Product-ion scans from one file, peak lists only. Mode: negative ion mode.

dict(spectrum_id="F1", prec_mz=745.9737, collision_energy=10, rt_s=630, msms=[(230.0119, 26), (514.9517, 16), (586.0584, 21), (587.0610, 3), (666.0153, 100), (667.0180, 21), (745.9724, 20)])

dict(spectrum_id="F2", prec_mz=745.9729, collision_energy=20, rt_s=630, msms=[(230.0113, 25), (434.9942, 14), (506.1007, 100), (507.1038, 19), (586.0578, 91), (587.0607, 19), (666.0145, 4)])

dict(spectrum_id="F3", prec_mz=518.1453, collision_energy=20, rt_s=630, msms=[(230.0119, 100), (231.0154, 6), (438.9908, 5)])

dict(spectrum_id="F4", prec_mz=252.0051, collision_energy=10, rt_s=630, msms=[(184.0978, 3), (194.0458, 100), (216.0278, 63), (235.9773, 16), (252.0048, 67)])

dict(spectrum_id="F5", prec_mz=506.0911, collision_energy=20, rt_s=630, msms=[(230.0119, 100), (231.0154, 6)])

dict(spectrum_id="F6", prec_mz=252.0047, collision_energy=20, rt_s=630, msms=[(150.0556, 18), (177.9600, 9), (180.9598, 9), (194.0456, 100), (195.0489, 5), (216.0275, 36), (235.9770, 10)])

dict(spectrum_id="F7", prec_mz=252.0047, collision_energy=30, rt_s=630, msms=[(93.0341, 18), (150.0556, 100), (151.0589, 4), (172.0376, 3), (177.9600, 23), (180.9598, 13), (194.0455, 53), (198.0169, 8), (216.0275, 20)])

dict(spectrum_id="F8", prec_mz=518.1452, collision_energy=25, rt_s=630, msms=[(113.0233, 3), (150.0549, 6), (230.0119, 100), (231.0154, 8)])

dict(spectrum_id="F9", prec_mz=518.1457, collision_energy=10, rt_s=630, msms=[(230.0123, 100), (231.0158, 6)])

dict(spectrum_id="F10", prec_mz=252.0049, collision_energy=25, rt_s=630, msms=[(93.0342, 5), (150.0557, 67), (177.9600, 20), (180.9599, 15), (194.0456, 100), (198.0170, 6), (216.0276, 35), (235.9770, 6)])

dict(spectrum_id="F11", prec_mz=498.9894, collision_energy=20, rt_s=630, msms=[(230.0119, 74), (231.0154, 5), (285.9695, 6), (419.0224, 100), (420.0255, 14)])

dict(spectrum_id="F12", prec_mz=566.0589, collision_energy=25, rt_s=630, msms=[(113.0231, 12), (137.0231, 7), (175.0236, 6), (230.0118, 100), (231.0154, 6), (241.9755, 3), (251.9938, 11), (390.0257, 5)])

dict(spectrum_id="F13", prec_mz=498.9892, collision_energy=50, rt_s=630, msms=[(79.9561, 3), (136.9215, 8), (150.0549, 100), (151.0582, 6), (206.0125, 68), (207.0160, 4), (230.0119, 28), (269.9746, 37), (285.9696, 7), (287.9853, 4), (337.0499, 7), (376.0040, 4), (419.0225, 28), (420.0255, 4)])

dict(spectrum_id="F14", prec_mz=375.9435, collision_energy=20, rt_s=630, msms=[(113.0235, 3), (150.0551, 5), (230.0122, 100), (231.0156, 7), (251.9958, 7), (295.9458, 6), (295.9863, 3)])

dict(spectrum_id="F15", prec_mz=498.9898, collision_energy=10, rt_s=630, msms=[(230.0122, 100), (231.0158, 7), (418.0464, 4), (419.0226, 15)])

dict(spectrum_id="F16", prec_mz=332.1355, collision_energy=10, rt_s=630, msms=[(113.0241, 1), (263.1026, 1), (264.8722, 1), (285.0656, 1), (332.1350, 100)])

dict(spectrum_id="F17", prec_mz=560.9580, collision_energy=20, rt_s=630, msms=[(230.0117, 61), (231.0153, 5), (329.9369, 6), (357.0534, 4), (401.0432, 100), (402.0462, 15), (434.9943, 8), (481.0001, 27), (482.0029, 4)])

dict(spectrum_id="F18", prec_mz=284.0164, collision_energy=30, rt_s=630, msms=[(149.0481, 10), (172.0380, 16), (182.9305, 3), (190.0485, 3), (198.0173, 33), (216.0279, 100), (221.9859, 4), (238.0102, 4), (247.9653, 22)])

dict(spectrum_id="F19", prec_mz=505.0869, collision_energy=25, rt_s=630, msms=[(112.9856, 15), (113.0242, 6), (306.9921, 20), (328.9742, 7), (329.0336, 5), (329.0858, 3), (425.0486, 5), (437.0981, 100)])

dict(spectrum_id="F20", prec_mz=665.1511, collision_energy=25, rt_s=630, msms=[(150.0546, 5), (230.0116, 77), (231.0150, 6), (232.0066, 3), (434.9942, 5), (505.1037, 3), (506.1010, 100)])

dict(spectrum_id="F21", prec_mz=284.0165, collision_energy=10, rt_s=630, msms=[(88.9879, 5), (216.0279, 100), (238.0104, 4), (247.9654, 21), (284.0153, 55)])

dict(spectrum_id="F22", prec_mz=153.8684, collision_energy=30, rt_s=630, msms=[(78.9583, 3), (88.9323, 5), (96.9596, 24), (106.9433, 25), (107.0373, 21), (108.0406, 31), (109.0290, 10), (109.0408, 7), (110.0446, 23), (118.8990, 3), (120.0208, 4), (125.0241, 2), (138.0314, 6), (153.8681, 100)])

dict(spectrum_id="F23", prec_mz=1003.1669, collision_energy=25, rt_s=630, msms=[(230.0108, 100), (231.0140, 5), (483.0131, 24), (484.0167, 3), (506.1023, 3), (518.9490, 3)])

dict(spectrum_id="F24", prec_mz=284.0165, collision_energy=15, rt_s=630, msms=[(88.9879, 3), (216.0279, 100), (247.9654, 22), (284.0146, 7)])

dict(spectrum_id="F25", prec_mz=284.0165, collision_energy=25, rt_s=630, msms=[(88.9879, 3), (172.0380, 5), (198.0172, 13), (216.0279, 100), (238.0102, 3), (247.9653, 24)])

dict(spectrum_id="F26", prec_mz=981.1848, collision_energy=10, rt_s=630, msms=[(230.0114, 100), (231.0145, 5), (309.9687, 12), (461.0316, 15)])

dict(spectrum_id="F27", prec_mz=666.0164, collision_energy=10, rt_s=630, msms=[(230.0121, 4), (434.9948, 4), (506.1014, 11), (514.9520, 13), (586.0584, 100), (587.0613, 19), (666.0154, 34)])

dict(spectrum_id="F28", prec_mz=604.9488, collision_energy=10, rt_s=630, msms=[(230.0122, 36), (231.0153, 3), (373.9269, 100), (374.9294, 9), (381.8991, 19), (446.0410, 14), (453.0009, 5), (514.9515, 9), (524.0076, 3), (524.1082, 6), (525.1011, 3), (525.9983, 13), (604.9470, 17)])

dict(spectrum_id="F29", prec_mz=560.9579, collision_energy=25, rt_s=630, msms=[(230.0117, 83), (231.0153, 6), (329.9367, 3), (357.0534, 30), (358.0562, 3), (400.0337, 4), (401.0431, 100), (402.0461, 15), (434.9946, 6), (481.0004, 4)])

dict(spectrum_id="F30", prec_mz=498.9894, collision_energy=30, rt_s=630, msms=[(150.0548, 9), (230.0118, 76), (231.0154, 5), (269.9746, 19), (285.9695, 9), (287.9851, 5), (355.0603, 4), (419.0224, 100), (420.0256, 14)])

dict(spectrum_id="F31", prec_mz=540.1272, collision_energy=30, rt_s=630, msms=[(150.0548, 8), (210.0761, 5), (230.0118, 100), (231.0154, 6), (269.1133, 4)])

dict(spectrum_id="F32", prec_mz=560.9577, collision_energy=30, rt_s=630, msms=[(150.0545, 8), (230.0116, 100), (231.0154, 8), (285.9468, 4), (357.0532, 84), (358.0563, 12), (401.0430, 60), (402.0461, 9), (434.9941, 4)])

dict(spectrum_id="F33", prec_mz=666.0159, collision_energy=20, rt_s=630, msms=[(230.0115, 5), (434.9944, 7), (506.1010, 100), (507.1038, 20), (586.0580, 11)])

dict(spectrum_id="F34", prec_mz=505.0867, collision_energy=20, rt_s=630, msms=[(112.9855, 22), (113.0242, 3), (306.9921, 13), (328.9738, 5), (329.0869, 4), (437.0979, 100)])

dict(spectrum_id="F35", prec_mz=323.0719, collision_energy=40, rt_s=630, msms=[(146.9611, 6), (160.9767, 4), (177.0533, 4), (179.0047, 38), (194.0283, 100)])

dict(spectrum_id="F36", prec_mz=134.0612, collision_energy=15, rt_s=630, msms=[(56.0140, 1), (134.0610, 100)])

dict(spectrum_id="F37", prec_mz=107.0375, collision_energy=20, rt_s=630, msms=[(107.0374, 100)])

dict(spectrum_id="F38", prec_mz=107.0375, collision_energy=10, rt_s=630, msms=[(107.0375, 100)])

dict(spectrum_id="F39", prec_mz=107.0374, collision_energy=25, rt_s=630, msms=[(107.0374, 100)])

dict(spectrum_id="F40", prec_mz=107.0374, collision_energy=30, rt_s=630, msms=[(107.0373, 100)])

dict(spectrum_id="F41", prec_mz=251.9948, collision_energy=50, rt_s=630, msms=[(126.9043, 6), (134.0241, 100), (135.0274, 7), (149.0476, 23), (150.0559, 6)])

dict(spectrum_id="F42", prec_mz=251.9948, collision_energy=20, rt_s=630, msms=[(126.9044, 3), (132.0449, 2), (149.0476, 51), (150.0500, 2), (188.0324, 6), (205.9906, 3), (208.0063, 4), (251.9945, 100)])

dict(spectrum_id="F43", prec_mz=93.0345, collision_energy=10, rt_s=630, msms=[(92.0263, 1), (92.9280, 2), (93.0344, 100)])

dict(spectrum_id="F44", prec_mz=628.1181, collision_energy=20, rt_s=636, msms=[(194.0455, 19), (216.0275, 28), (238.0099, 40), (411.0809, 21), (433.0629, 100)])

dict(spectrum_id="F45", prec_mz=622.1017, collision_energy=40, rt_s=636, msms=[(150.0560, 13), (194.0459, 13), (215.0139, 9), (250.0036, 65), (289.0146, 14), (307.0250, 80), (310.0401, 10), (321.0560, 36), (337.0509, 9), (339.0666, 17), (365.0458, 100), (383.0565, 25), (409.0357, 23), (427.0463, 33)])

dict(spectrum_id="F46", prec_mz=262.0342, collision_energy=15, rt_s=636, msms=[(150.0560, 5), (194.0459, 98), (216.0279, 100)])

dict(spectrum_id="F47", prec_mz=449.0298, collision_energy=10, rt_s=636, msms=[(449.0283, 100), (449.2004, 1)])

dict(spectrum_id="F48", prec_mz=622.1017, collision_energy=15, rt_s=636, msms=[(427.0462, 100)])

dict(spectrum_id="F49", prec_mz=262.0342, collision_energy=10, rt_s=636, msms=[(194.0459, 76), (216.0279, 100), (262.0341, 4)])

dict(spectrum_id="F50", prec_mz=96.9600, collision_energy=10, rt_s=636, msms=[(78.9588, 2), (96.9599, 100)])

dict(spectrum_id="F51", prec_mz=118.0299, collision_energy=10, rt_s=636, msms=[(74.0246, 1), (118.0297, 100)])

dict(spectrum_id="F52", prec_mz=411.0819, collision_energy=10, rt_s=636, msms=[(194.0457, 21), (195.0491, 1), (216.0277, 13), (411.0811, 100)])

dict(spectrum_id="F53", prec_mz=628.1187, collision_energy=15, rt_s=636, msms=[(238.0103, 28), (411.0812, 19), (433.0633, 100)])

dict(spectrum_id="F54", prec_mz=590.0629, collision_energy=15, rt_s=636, msms=[(194.0459, 100)])

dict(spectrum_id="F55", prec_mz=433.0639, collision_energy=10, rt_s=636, msms=[(194.0455, 2), (216.0274, 6), (238.0099, 10), (433.0628, 100)])

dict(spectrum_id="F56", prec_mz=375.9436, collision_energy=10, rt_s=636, msms=[(230.0124, 100), (231.0160, 6), (295.9862, 7)])

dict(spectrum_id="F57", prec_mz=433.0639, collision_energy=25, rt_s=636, msms=[(194.0454, 23), (216.0274, 100), (217.0308, 3), (238.0099, 10), (389.0261, 6), (433.0618, 3)])

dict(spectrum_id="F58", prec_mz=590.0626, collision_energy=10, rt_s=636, msms=[(194.0459, 100), (590.0607, 3)])

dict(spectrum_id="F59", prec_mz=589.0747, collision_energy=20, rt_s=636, msms=[(230.0117, 100), (231.0152, 6)])

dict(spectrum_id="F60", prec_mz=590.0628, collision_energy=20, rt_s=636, msms=[(194.0459, 100)])

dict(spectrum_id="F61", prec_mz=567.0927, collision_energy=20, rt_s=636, msms=[(230.0118, 100), (231.0153, 6), (313.9646, 3)])

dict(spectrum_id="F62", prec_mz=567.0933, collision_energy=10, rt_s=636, msms=[(230.0123, 100), (231.0158, 6)])

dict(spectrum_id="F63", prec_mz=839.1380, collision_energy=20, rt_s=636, msms=[(449.0282, 100)])

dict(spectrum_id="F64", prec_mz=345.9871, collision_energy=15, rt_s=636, msms=[(277.9985, 100), (345.9862, 6)])

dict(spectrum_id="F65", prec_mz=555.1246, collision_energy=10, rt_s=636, msms=[(194.0454, 9), (360.0700, 100), (361.0733, 4), (555.1233, 13)])

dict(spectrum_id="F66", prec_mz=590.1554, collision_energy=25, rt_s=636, msms=[(150.0548, 6), (230.0118, 100), (231.0153, 8)])

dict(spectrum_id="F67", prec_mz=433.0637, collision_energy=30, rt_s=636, msms=[(150.0553, 7), (194.0453, 18), (198.0166, 8), (216.0273, 100), (217.0306, 4), (238.0097, 9), (345.0358, 4), (389.0258, 4)])

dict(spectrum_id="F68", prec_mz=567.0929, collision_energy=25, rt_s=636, msms=[(150.0548, 6), (230.0118, 100), (231.0153, 7)])

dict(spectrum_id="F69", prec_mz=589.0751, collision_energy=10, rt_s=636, msms=[(230.0121, 100), (231.0156, 5), (589.0737, 5)])

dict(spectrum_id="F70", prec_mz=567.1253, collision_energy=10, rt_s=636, msms=[(175.0245, 4), (194.0458, 4), (216.0279, 6), (350.0880, 7), (372.0702, 5), (392.0603, 57), (567.1237, 100)])

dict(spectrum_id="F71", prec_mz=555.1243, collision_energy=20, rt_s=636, msms=[(194.0452, 26), (360.0698, 100), (361.0734, 5)])

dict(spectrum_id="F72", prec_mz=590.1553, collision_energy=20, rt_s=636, msms=[(230.0118, 100), (231.0154, 7)])

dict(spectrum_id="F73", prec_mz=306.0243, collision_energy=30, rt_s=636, msms=[(88.9879, 15), (124.0072, 7), (144.9454, 5), (149.0482, 8), (150.0560, 22), (172.0380, 13), (194.0459, 20), (198.0172, 28), (216.0279, 100), (224.0243, 8), (234.0084, 3), (250.0035, 14), (263.0351, 5), (289.0144, 9)])

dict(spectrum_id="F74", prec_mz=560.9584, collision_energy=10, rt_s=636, msms=[(230.0122, 25), (401.0437, 5), (479.9926, 6), (481.0005, 100), (482.0034, 16), (514.9522, 8), (560.9577, 23)])

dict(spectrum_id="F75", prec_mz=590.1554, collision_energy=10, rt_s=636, msms=[(230.0121, 100), (231.0158, 7)])

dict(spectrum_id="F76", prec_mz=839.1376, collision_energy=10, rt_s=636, msms=[(194.0458, 5), (449.0281, 100), (644.0815, 22)])

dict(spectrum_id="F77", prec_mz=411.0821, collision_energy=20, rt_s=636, msms=[(150.0558, 4), (194.0457, 100), (216.0277, 54), (411.0810, 7)])

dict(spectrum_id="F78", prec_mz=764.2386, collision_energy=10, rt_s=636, msms=[(230.0122, 100), (231.0158, 5), (764.2379, 4)])

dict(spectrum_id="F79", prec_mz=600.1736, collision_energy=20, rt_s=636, msms=[(230.0119, 100), (231.0154, 6), (251.9939, 6), (600.1726, 18)])

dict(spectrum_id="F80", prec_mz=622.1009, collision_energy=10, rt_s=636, msms=[(427.0459, 100), (428.0492, 3), (622.0994, 9)])

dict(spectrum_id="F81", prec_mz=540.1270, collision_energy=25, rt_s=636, msms=[(210.0760, 3), (230.0118, 100), (231.0153, 5), (269.1134, 6)])

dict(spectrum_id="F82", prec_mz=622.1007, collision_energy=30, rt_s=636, msms=[(194.0454, 3), (250.0031, 9), (307.0246, 14), (365.0453, 21), (383.0559, 12), (409.0352, 24), (427.0457, 100)])

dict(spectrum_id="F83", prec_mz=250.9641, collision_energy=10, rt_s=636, msms=[(176.9629, 2), (179.9621, 1), (234.9790, 4), (250.9635, 100)])

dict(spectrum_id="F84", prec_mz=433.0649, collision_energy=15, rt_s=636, msms=[(194.0459, 25), (216.0279, 71), (238.0104, 11), (389.0263, 3), (433.0632, 100)])

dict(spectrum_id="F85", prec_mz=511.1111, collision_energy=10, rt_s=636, msms=[(112.9855, 10), (335.0234, 4), (335.0778, 2), (511.1096, 100)])

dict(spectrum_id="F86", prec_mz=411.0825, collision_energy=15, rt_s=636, msms=[(194.0459, 100), (216.0280, 60), (411.0813, 55)])

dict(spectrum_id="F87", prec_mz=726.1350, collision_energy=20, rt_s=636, msms=[(230.0115, 100), (231.0150, 5)])

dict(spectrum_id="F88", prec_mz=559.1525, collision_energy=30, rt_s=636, msms=[(113.0242, 5), (150.0559, 19), (192.0778, 3), (194.0458, 100), (286.1198, 13), (383.1899, 7)])

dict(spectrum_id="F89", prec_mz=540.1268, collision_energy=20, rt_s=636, msms=[(230.0118, 100), (231.0153, 5), (269.1135, 7), (391.0145, 4)])

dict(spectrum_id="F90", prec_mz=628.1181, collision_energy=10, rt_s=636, msms=[(238.0100, 12), (411.0809, 11), (433.0630, 100)])

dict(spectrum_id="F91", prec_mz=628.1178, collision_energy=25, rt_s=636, msms=[(194.0453, 59), (216.0273, 100), (238.0098, 49), (411.0807, 12), (433.0629, 65)])

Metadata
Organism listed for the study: Homo sapiens
Data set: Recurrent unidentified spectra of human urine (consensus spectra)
